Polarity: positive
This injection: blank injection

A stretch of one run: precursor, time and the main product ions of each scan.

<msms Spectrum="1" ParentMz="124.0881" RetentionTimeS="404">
<peak_mz>124.0859 123.0886 123.0737 124.0357</peak_mz>
<intensity>100 15 7 5</intensity>
</msms>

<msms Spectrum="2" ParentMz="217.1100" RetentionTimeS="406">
<peak_mz>135.1240 193.0024 157.9726 146.0831</peak_mz>
<intensity>100 68 57 45</intensity>
</msms>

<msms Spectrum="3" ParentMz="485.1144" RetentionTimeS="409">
<peak_mz>485.1107 89.0605 405.0364 137.0966 135.0011 308.9584 260.9928 462.2343 446.1803 469.4020</peak_mz>
<intensity>100 8 8 8 7 7 7 7 6 6</intensity>
</msms>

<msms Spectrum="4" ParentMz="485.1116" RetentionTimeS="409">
<peak_mz>485.1161 320.9927 153.0496 449.2654 415.0307 431.4554 300.9359 396.9375 349.1926 128.0620</peak_mz>
<intensity>100 8 7 7 7 7 6 6 6 5</intensity>
</msms>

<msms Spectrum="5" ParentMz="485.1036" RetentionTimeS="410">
<peak_mz>80.9468 284.1503 206.9565 309.0477 184.9971 246.9950 267.1519 221.1045 228.0189 216.9713</peak_mz>
<intensity>100 89 83 83 77 77 74 71 71 66</intensity>
</msms>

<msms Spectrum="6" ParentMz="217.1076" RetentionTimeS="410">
<peak_mz>217.1038 183.0183 126.9647 190.9594 163.1026 174.9578 84.0807</peak_mz>
<intensity>100 8 7 6 5 5 4</intensity>
</msms>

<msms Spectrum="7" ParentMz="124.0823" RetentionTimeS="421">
<peak_mz>83.0594 96.0374</peak_mz>
<intensity>100 45</intensity>
</msms>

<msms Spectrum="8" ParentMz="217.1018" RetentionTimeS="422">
<peak_mz>217.1051 141.0018 139.0379 193.9819</peak_mz>
<intensity>100 13 6 6</intensity>
</msms>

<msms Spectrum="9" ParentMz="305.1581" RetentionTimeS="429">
<peak_mz>305.1579 303.1819 197.0789 227.0085 112.0475 237.0194</peak_mz>
<intensity>100 12 10 8 8 7</intensity>
</msms>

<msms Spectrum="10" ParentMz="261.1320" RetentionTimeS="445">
<peak_mz>261.1303 155.0847 210.0426 147.0761</peak_mz>
<intensity>100 6 6 5</intensity>
</msms>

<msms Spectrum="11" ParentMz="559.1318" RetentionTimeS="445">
<peak_mz>559.1301 225.0662 473.1136 224.0620 165.1412 380.9142 361.1871 454.8330 202.2213 300.0654</peak_mz>
<intensity>100 17 9 8 7 7 7 7 7 7</intensity>
</msms>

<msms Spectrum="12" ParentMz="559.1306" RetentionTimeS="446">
<peak_mz>559.1293 373.0917 302.2220 498.3009 286.0109 373.1312 357.0717 225.0669 358.0648 124.0885</peak_mz>
<intensity>100 7 6 5 5 5 4 4 4 4</intensity>
</msms>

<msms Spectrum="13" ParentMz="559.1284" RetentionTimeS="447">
<peak_mz>559.1332 375.1115 269.0110 407.7788 111.0425 373.1098 298.0960 373.2488 89.0693 285.0042</peak_mz>
<intensity>100 6 6 6 5 5 5 5 4 4</intensity>
</msms>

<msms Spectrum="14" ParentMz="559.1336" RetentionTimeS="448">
<peak_mz>559.1284 301.0629 489.5473 277.9430 285.0052 356.0754 373.0860 355.0750 447.1226 334.0372</peak_mz>
<intensity>100 8 5 5 5 5 5 5 5 4</intensity>
</msms>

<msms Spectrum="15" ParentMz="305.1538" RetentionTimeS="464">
<peak_mz>305.1566 167.9941 189.0487 202.1075 221.0788 303.1866</peak_mz>
<intensity>100 12 6 6 6 6</intensity>
</msms>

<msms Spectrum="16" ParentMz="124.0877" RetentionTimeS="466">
<peak_mz>124.0871 84.0532 84.0646 115.9626 102.9600</peak_mz>
<intensity>100 3 3 3 3</intensity>
</msms>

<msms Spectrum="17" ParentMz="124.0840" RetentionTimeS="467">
<peak_mz>124.0861 116.9704 113.9614</peak_mz>
<intensity>100 3 3</intensity>
</msms>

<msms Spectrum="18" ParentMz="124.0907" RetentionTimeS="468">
<peak_mz>124.0878 123.0888 123.0432 124.0384</peak_mz>
<intensity>100 14 5 3</intensity>
</msms>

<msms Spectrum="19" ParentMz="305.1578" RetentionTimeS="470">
<peak_mz>305.1609 202.9011 80.9482 149.0074 115.0365 189.0207 274.8791 283.9927 133.0442 303.1359</peak_mz>
<intensity>100 12 9 8 7 7 7 6 6 6</intensity>
</msms>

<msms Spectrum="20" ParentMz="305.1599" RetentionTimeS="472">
<peak_mz>305.1563 167.9879 303.1747 218.1008 303.1390 303.3055</peak_mz>
<intensity>100 7 6 6 6 5</intensity>
</msms>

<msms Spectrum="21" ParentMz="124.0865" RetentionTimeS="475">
<peak_mz>124.0862 123.0929 124.1599 123.1125</peak_mz>
<intensity>100 12 6 4</intensity>
</msms>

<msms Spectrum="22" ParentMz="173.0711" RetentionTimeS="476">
<peak_mz>149.9447 151.9371</peak_mz>
<intensity>100 74</intensity>
</msms>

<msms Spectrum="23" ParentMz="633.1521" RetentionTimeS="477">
<peak_mz>633.1500 371.1017 357.0670 224.0265 379.0244 312.2993 326.9300 227.0406 506.7241 447.1038</peak_mz>
<intensity>100 7 7 5 4 4 4 4 4 4</intensity>
</msms>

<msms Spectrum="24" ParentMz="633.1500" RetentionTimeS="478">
<peak_mz>633.1509 372.0894 373.1099 479.3476 371.1044 227.0469 299.1710 357.0658 386.2043 359.0644</peak_mz>
<intensity>100 6 5 5 5 5 5 5 4 3</intensity>
</msms>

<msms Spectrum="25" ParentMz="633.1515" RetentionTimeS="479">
<peak_mz>633.1465 225.0583 372.1052 227.0461 223.0585 358.0735 184.8845 285.0174 299.0910 483.2518</peak_mz>
<intensity>100 8 6 6 5 5 4 4 4 4</intensity>
</msms>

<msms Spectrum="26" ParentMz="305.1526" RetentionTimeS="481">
<peak_mz>305.1545 80.9481 188.0169 192.0194 278.0744 189.0914 277.1704 135.9993</peak_mz>
<intensity>100 14 7 6 6 5 4 4</intensity>
</msms>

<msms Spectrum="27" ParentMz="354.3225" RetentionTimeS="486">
<peak_mz>331.3057 354.3217 313.2932 147.0803 75.0267 183.0538 201.0226 81.0801 332.3082 352.2164</peak_mz>
<intensity>100 32 22 12 9 9 9 8 8 8</intensity>
</msms>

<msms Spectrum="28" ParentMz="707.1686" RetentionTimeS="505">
<peak_mz>707.1683 447.1202 500.0699 167.0575 357.0489 373.0921 446.1163 240.8716 371.0992 300.0491</peak_mz>
<intensity>100 9 8 7 7 6 6 6 6 5</intensity>
</msms>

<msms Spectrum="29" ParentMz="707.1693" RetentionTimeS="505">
<peak_mz>707.1694 299.0728 371.0981 301.0500 298.0941 167.0576 431.0857 300.0645 644.0252 447.1256</peak_mz>
<intensity>100 7 7 5 4 4 4 4 4 4</intensity>
</msms>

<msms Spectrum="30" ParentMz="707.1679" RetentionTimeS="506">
<peak_mz>707.1679 203.0488 373.0951 269.1400 344.7888 370.0835 465.3655 205.0995 357.0591 517.4930</peak_mz>
<intensity>100 7 6 5 5 5 5 5 5 5</intensity>
</msms>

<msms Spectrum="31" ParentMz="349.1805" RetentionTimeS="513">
<peak_mz>349.1803 151.0951 201.0892 289.1936 347.1624 347.2259 243.9659 133.0856 199.9547 347.1985</peak_mz>
<intensity>100 10 7 7 7 7 6 6 6 6</intensity>
</msms>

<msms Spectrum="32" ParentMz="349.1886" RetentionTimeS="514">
<peak_mz>304.1963 247.2061 347.1514 151.0969 137.1331</peak_mz>
<intensity>100 82 82 78 70</intensity>
</msms>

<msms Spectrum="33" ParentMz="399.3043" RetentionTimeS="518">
<peak_mz>397.3004 276.0645 245.0573 336.9838 351.8377 387.0101 180.0697 191.9031 352.8275 190.9064</peak_mz>
<intensity>100 82 64 59 59 59 56 54 51 49</intensity>
</msms>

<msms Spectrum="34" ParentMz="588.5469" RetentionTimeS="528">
<peak_mz>588.5508 82.9458 238.1134 298.8218 210.9199 305.1749 415.2994 516.0276 310.3069 384.7410</peak_mz>
<intensity>100 28 27 22 21 21 20 19 18 18</intensity>
</msms>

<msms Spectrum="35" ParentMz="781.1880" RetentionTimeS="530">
<peak_mz>781.1879 371.1039 209.0867 372.0949 373.1060 474.3220 355.0965 178.9074 297.0929 609.9298</peak_mz>
<intensity>100 12 11 11 10 8 8 7 7 7</intensity>
</msms>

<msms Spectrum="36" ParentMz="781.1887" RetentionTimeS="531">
<peak_mz>781.1850 371.0972 373.0931 446.1190 299.0583 374.0890 720.9905 505.1047 371.1314 327.1146</peak_mz>
<intensity>100 14 12 11 11 10 8 8 8 7</intensity>
</msms>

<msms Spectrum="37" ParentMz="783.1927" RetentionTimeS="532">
<peak_mz>781.1845 447.0414 197.0766 293.2121 117.0923 300.0548 416.2545 781.4382 284.8294 427.3842</peak_mz>
<intensity>100 10 9 8 8 7 7 7 7 7</intensity>
</msms>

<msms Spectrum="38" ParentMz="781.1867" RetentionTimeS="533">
<peak_mz>781.1880 446.1192 299.0622 447.1158 372.0999 356.0665 357.0605 358.0748 298.0882 210.8886</peak_mz>
<intensity>100 18 17 17 15 14 14 13 12 11</intensity>
</msms>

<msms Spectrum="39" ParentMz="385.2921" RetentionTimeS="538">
<peak_mz>385.2885 266.2425 123.0490 371.2150 383.3009 85.0946 251.1306 137.0584 255.1292 279.0106</peak_mz>
<intensity>100 12 10 10 10 10 9 8 8 8</intensity>
</msms>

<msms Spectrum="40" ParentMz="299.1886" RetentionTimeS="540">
<peak_mz>299.1859 253.1736 252.1597 297.2357 207.1264 184.8879 196.1692 163.9061 171.9708 229.1549</peak_mz>
<intensity>100 13 9 8 7 7 7 6 5 5</intensity>
</msms>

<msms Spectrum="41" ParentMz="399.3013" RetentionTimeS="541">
<peak_mz>382.3958 397.3398 397.1817 397.2955 311.9466 370.0051 190.9056 297.1222 374.9637 159.9919</peak_mz>
<intensity>100 94 77 74 68 64 60 60 60 49</intensity>
</msms>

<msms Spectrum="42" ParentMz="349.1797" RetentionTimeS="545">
<peak_mz>349.1843 347.2588 235.1282 347.1454 347.1791</peak_mz>
<intensity>100 7 5 4 3</intensity>
</msms>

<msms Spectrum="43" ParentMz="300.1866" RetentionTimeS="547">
<peak_mz>300.1902 109.0644 147.0752 258.8774 298.1243 178.8918 242.8429 161.1297 298.3215 150.0941</peak_mz>
<intensity>100 66 66 63 58 55 55 53 47 45</intensity>
</msms>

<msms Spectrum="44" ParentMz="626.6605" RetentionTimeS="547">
<peak_mz>623.0294 624.0319 212.9187 191.9052 245.9353 287.9464 477.9885 190.9058 558.0092 622.0460</peak_mz>
<intensity>100 38 13 9 8 7 7 7 7 6</intensity>
</msms>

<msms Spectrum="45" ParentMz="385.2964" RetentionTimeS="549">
<peak_mz>385.2913 253.1389 383.2725 286.1289 299.9290 148.0867 338.3417 109.0646 93.0762 164.1497</peak_mz>
<intensity>100 20 20 8 8 7 7 7 6 5</intensity>
</msms>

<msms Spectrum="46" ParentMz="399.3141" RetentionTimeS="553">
<peak_mz>399.3119 133.9839 97.0650 367.9999 190.8918 224.9770 99.0362 323.1890 334.9308 185.1345</peak_mz>
<intensity>100 8 7 7 7 7 7 7 6 6</intensity>
</msms>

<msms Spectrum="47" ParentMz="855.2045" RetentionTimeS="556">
<peak_mz>855.2017 445.1244 357.0704 373.1072 521.0267 162.9568 358.8074 299.0736 118.9806 284.8128</peak_mz>
<intensity>100 32 27 18 16 16 14 14 12 11</intensity>
</msms>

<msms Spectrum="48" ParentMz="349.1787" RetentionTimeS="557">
<peak_mz>347.1646 301.2100 347.2238 320.8556 181.9518</peak_mz>
<intensity>100 68 59 51 46</intensity>
</msms>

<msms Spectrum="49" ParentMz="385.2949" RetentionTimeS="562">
<peak_mz>385.2950 383.2719 338.3340 383.2426 143.9550 184.8640 383.1657 293.2083 295.1928 319.1587</peak_mz>
<intensity>100 20 13 6 6 6 6 5 4 4</intensity>
</msms>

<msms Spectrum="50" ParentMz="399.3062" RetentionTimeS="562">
<peak_mz>399.3079 397.2932 171.0644 139.1125 171.0271 217.1053 242.8449 178.0809 191.8935 196.0695</peak_mz>
<intensity>100 20 9 7 7 6 6 6 5 5</intensity>
</msms>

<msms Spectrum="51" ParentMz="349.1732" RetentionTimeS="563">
<peak_mz>347.1679 250.1600 209.0431 289.2232 291.0094 149.0998 181.9427 195.1199 233.0344 171.2007</peak_mz>
<intensity>100 56 43 39 36 35 29 29 29 28</intensity>
</msms>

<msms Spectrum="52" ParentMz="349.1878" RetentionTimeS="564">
<peak_mz>349.1829 347.1623 235.0614 162.0679 197.1890 151.0976 209.0837 181.0843 123.0417 189.1283</peak_mz>
<intensity>100 8 3 3 3 3 3 3 3 2</intensity>
</msms>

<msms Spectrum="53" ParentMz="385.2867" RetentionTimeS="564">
<peak_mz>383.2817 383.2328 80.0237 318.9892 368.3935 137.0602 338.3654 247.2378 325.0294 345.1637</peak_mz>
<intensity>100 74 56 47 45 42 42 36 36 35</intensity>
</msms>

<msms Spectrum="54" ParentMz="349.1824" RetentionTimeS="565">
<peak_mz>349.1825 347.1738 347.2062 179.0406 179.1111 303.1942 99.1160 235.0924 99.0411 181.9424</peak_mz>
<intensity>100 9 6 2 2 2 2 2 2 2</intensity>
</msms>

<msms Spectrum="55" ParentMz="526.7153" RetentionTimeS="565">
<peak_mz>190.9013 208.9131 213.1079 137.1366 165.0620 197.0848 308.8073 369.9951 198.9794 314.8822</peak_mz>
<intensity>100 13 12 10 10 10 9 8 8 8</intensity>
</msms>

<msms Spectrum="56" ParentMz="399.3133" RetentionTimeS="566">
<peak_mz>346.0017 378.0063 397.2871 97.1041 137.0589 339.2514 209.0765 184.8878 275.1306 115.9637</peak_mz>
<intensity>100 96 87 67 58 53 51 49 49 47</intensity>
</msms>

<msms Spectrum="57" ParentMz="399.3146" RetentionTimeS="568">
<peak_mz>133.9740 190.9017 397.2899 218.9765 254.9344 378.6737 148.9622 197.0782 353.9579 163.1450</peak_mz>
<intensity>100 56 51 47 46 42 37 35 34 32</intensity>
</msms>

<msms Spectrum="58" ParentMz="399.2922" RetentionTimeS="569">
<peak_mz>378.9980 80.9482 300.8709 115.9608 387.0046 397.2380 155.1036 126.9697 150.9751 235.0998</peak_mz>
<intensity>100 94 92 89 89 72 69 64 64 64</intensity>
</msms>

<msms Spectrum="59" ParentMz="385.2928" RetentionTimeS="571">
<peak_mz>385.2943 383.2756 383.3383 109.1016 139.0757 338.3374 210.8802 191.0528 151.0727 183.0639</peak_mz>
<intensity>100 13 9 9 9 9 8 8 7 7</intensity>
</msms>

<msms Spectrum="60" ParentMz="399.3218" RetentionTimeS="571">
<peak_mz>378.0002 367.9947 397.2904 231.9706 192.0061 378.9843 135.0010 231.0929 135.9688 180.0799</peak_mz>
<intensity>100 83 56 38 36 36 33 32 31 31</intensity>
</msms>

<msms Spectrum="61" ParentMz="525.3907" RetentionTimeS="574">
<peak_mz>190.9025 525.3960 191.8973 208.9160 197.0849 523.0694 163.0742 483.1313 207.0614 277.1966</peak_mz>
<intensity>100 28 13 11 9 8 8 8 7 7</intensity>
</msms>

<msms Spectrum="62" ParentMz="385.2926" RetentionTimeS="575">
<peak_mz>385.2932 123.0369 383.2680 338.3313 216.9295 347.2907 145.0633 221.0968 82.9564 219.0524</peak_mz>
<intensity>100 14 13 11 11 11 10 9 9 9</intensity>
</msms>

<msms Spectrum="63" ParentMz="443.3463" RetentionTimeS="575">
<peak_mz>441.3272 107.9670 243.1745 263.1229 441.1521 279.1250 401.0006 189.1628 323.1631 223.1018</peak_mz>
<intensity>100 89 81 76 76 73 65 62 62 59</intensity>
</msms>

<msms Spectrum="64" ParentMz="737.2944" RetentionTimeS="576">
<peak_mz>569.3801 570.3945 457.2570 735.3125 467.7014 308.3403 571.3941 225.0469 734.9382 187.0455</peak_mz>
<intensity>100 44 18 14 9 8 8 7 7 7</intensity>
</msms>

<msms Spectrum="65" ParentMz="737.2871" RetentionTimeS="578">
<peak_mz>569.3807 570.3815 361.1848 735.5135 187.1153 571.3895 400.8804 735.3292 457.2176 470.9896</peak_mz>
<intensity>100 43 9 8 8 8 8 8 7 7</intensity>
</msms>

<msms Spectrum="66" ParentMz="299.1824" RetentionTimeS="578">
<peak_mz>299.1841 253.1776 85.9987 215.0484 97.0984 132.9885 162.0148 284.0648 297.1901 297.2467</peak_mz>
<intensity>100 14 8 8 8 7 7 7 6 6</intensity>
</msms>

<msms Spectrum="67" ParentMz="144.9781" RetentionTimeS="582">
<peak_mz>121.9658 144.9813 131.9612 123.9620 128.0701</peak_mz>
<intensity>100 51 20 10 6</intensity>
</msms>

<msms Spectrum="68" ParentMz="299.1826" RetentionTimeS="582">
<peak_mz>299.1836 193.1303 269.0774 241.1929 186.9789 109.1049 195.1337 231.0732 253.1809 296.7991</peak_mz>
<intensity>100 5 5 5 4 4 4 4 4 4</intensity>
</msms>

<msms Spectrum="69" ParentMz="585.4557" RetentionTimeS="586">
<peak_mz>585.4515 192.0727 277.1425 232.8563 499.0782 349.7842 184.9780 249.8601 330.0446 307.1290</peak_mz>
<intensity>100 11 8 7 7 7 6 6 6 6</intensity>
</msms>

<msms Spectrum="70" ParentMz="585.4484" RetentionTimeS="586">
<peak_mz>585.4493 190.9020 285.1582 90.9840 529.3834 352.2418 419.9800 437.0486 547.9755 578.6067</peak_mz>
<intensity>100 7 5 5 5 5 5 5 4 4</intensity>
</msms>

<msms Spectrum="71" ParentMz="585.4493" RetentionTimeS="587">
<peak_mz>585.4502 190.9023 248.8605 249.8573 231.0723 530.3925 111.0198 90.9749 251.0883 529.4167</peak_mz>
<intensity>100 6 4 3 3 3 3 3 3 3</intensity>
</msms>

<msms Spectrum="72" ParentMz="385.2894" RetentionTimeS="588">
<peak_mz>385.2931 383.2453 383.2827 383.0979 217.0283 156.1369 273.1193 295.1254 207.0644 267.1560</peak_mz>
<intensity>100 17 15 11 8 7 7 7 6 6</intensity>
</msms>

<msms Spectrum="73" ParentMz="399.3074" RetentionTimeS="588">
<peak_mz>399.3100 379.0073 367.9989 378.0004 378.2027 137.0536 208.9083 397.2832 118.9696 358.0046</peak_mz>
<intensity>100 11 10 9 8 8 7 7 6 6</intensity>
</msms>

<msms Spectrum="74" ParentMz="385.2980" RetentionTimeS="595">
<peak_mz>383.2795 383.3102 209.0253 213.1133 326.8937 163.0723 216.9258 226.0177 279.1513 338.3430</peak_mz>
<intensity>100 91 64 60 56 51 49 49 42 42</intensity>
</msms>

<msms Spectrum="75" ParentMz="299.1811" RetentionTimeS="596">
<peak_mz>299.1836 175.0931 143.9758 283.1774 241.1417 143.0108 146.9867 169.0466 108.0535 227.1716</peak_mz>
<intensity>100 11 10 10 8 7 7 6 6 6</intensity>
</msms>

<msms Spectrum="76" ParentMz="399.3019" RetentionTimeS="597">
<peak_mz>399.3068 397.2895 367.9934 252.9768 133.9755 357.9843 397.1944 378.0013 378.9818 114.9573</peak_mz>
<intensity>100 16 9 7 7 6 6 5 5 5</intensity>
</msms>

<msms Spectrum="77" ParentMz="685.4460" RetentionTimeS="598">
<peak_mz>685.4453 683.3045 137.0598 486.8703 182.0839 225.8876 313.1970 643.3712 205.0635 213.0682</peak_mz>
<intensity>100 16 12 10 9 8 8 8 8 8</intensity>
</msms>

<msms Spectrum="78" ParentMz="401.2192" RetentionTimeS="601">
<peak_mz>399.3127 352.6798 368.9996 353.1751 360.1877 273.1125 278.0805 247.0099 265.9349 116.9710</peak_mz>
<intensity>100 33 12 10 10 9 9 7 7 6</intensity>
</msms>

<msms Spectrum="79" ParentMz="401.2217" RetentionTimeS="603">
<peak_mz>399.3089 352.6794 378.0024 353.6811 360.1845 160.9652 278.0696 345.1568 399.1922 298.1177</peak_mz>
<intensity>100 58 19 14 10 7 7 7 7 7</intensity>
</msms>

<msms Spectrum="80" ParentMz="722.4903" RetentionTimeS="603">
<peak_mz>685.4366 686.4369 663.4551 551.3310 607.3895 664.4575 383.1385 439.2063 495.2775 685.3557</peak_mz>
<intensity>100 29 19 9 8 8 6 6 5 3</intensity>
</msms>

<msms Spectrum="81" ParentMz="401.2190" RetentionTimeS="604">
<peak_mz>399.3093 352.6798 378.0004 367.9980 361.1883 353.1741 353.6743 380.0017 377.0047 115.9643</peak_mz>
<intensity>100 61 46 19 17 13 13 13 12 12</intensity>
</msms>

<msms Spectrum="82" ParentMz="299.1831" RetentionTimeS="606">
<peak_mz>299.1828 297.1414 132.9845 241.0655 212.0971 241.0945 255.1671 256.1138 276.0736 184.8928</peak_mz>
<intensity>100 14 10 10 9 8 7 7 7 7</intensity>
</msms>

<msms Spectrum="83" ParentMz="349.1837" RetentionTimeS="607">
<peak_mz>349.1877 117.9621 254.9455 347.2029 285.1849 171.9835 249.1591 138.9078 259.1475 280.9961</peak_mz>
<intensity>100 6 5 5 3 3 3 2 2 2</intensity>
</msms>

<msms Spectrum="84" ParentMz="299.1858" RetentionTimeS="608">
<peak_mz>253.1808 131.0890 183.0423 129.9859 97.1010 216.1129 266.1471 235.9956</peak_mz>
<intensity>100 78 64 61 53 50 50 44</intensity>
</msms>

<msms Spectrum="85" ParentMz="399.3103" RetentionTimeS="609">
<peak_mz>399.3052 377.9970 378.9979 397.3714 397.2943 233.0868 243.9637 126.0293 198.9881 353.6813</peak_mz>
<intensity>100 15 7 6 6 5 5 4 4 4</intensity>
</msms>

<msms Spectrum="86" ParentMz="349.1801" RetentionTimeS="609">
<peak_mz>347.1349 202.1461 282.8886 142.0171 347.1886</peak_mz>
<intensity>100 61 61 47 47</intensity>
</msms>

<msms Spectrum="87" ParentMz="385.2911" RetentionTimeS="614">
<peak_mz>385.2911 383.2789 255.1166 213.1324 346.9969 362.0407 221.0828 251.1247 325.2308 365.1532</peak_mz>
<intensity>100 19 10 8 8 7 7 7 7 6</intensity>
</msms>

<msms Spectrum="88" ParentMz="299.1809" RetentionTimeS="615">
<peak_mz>299.1853 297.1687 283.1735 253.1668 190.9908 125.1329 131.0595 297.2514 205.1600 207.0101</peak_mz>
<intensity>100 11 10 7 5 5 4 4 4 4</intensity>
</msms>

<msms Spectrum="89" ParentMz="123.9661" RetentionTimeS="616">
<peak_mz>123.9635 84.0575 80.0488 83.0554</peak_mz>
<intensity>100 45 41 24</intensity>
</msms>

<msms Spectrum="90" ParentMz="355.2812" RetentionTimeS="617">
<peak_mz>355.2830 101.0609 186.9941 353.2131 353.2780 123.0399 193.0843 197.0824 173.0778 95.0841</peak_mz>
<intensity>100 8 8 8 8 7 7 6 6 5</intensity>
</msms>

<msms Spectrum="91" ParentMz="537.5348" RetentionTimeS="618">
<peak_mz>282.2810 537.5377 299.3052 281.2915 283.2817 289.7885 336.8006 310.2856 440.0551 496.9323</peak_mz>
<intensity>100 54 23 16 12 10 10 9 9 9</intensity>
</msms>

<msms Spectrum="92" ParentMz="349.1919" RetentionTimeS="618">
<peak_mz>347.1713 320.0297 293.1538 245.0037 172.9645 276.9166 277.1443 347.2113 292.1471 249.1061</peak_mz>
<intensity>100 95 93 67 60 55 55 50 48 42</intensity>
</msms>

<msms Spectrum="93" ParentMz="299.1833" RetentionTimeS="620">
<peak_mz>299.1830 132.9893 232.9863 213.0173 162.9000 133.0886 191.0043 190.9059 297.0941</peak_mz>
<intensity>100 8 6 5 5 5 5 4 3</intensity>
</msms>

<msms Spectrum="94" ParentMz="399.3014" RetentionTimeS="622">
<peak_mz>115.9623 247.9352 397.2886 228.8888 282.0495 387.0019 144.9904 245.9341 341.1577 133.9740</peak_mz>
<intensity>100 56 48 47 44 39 38 37 37 36</intensity>
</msms>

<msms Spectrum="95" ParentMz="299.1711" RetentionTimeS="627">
<peak_mz>279.2308 231.0659 283.0908 239.9971 283.1670 250.9759 297.1912 90.9781 234.9652 283.1884</peak_mz>
<intensity>100 89 80 74 74 71 66 63 60 57</intensity>
</msms>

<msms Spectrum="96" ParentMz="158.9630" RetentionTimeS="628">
<peak_mz>90.9764 116.9732 117.9574 112.1162 142.9537 98.0966</peak_mz>
<intensity>100 28 14 9 7 5</intensity>
</msms>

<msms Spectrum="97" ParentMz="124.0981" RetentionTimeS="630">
<peak_mz>83.0604 108.0464 117.9583</peak_mz>
<intensity>100 61 28</intensity>
</msms>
